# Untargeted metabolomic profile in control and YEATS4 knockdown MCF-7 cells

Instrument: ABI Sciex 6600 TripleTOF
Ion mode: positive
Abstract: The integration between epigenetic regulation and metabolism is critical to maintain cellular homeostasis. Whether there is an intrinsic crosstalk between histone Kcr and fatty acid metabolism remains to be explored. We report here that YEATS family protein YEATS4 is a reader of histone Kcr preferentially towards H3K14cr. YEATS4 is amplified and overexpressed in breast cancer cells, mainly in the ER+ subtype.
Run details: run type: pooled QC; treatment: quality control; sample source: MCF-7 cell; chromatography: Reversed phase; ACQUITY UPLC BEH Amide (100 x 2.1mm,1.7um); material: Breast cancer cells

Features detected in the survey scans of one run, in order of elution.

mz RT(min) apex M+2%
268.114 8.70 6.5e3 -
213.646 8.76 1.6e3 -
409.228 8.78 3.6e3 8
234.165 8.87 2.3e3 -
466.321 8.87 2.1e3 -
233.664 8.88 8.0e3 -
95.063 8.89 2.2e3 -
83.063 8.95 4.2e3 -
111.078 9.06 3.9e3 -
124.091 9.08 7.0e3 -
268.115 9.08 2.5e3 -
145.012 9.10 1.7e3 -
252.674 9.15 2.1e3 -
252.173 9.17 7.6e3 -
503.339 9.17 3.0e3 6
98.978 9.40 7.9e3 -
93.047 9.40 2.8e3 -
188.182 9.40 1.8e3 -
252.179 9.42 2.0e3 -
122.085 9.44 1.5e3 -
118.090 9.46 1.0e4 -
178.064 9.46 2.0e3 -
208.177 9.53 5.8e3 -
237.205 9.54 3.3e3 -
708.542 9.54 2.9e3 13
663.481 9.54 2.4e3 13
169.139 9.55 3.9e3 -
680.508 9.55 1.6e3 13
560.495 9.55 1.5e3 18
353.949 9.61 1.6e3 -
130.054 9.84 3.0e3 -
339.358 9.99 5.4e3 -
239.098 10.24 1.7e3 -
124.090 10.88 1.5e3 -
124.062 11.33 1.6e3 -
124.090 11.64 1.7e3 -
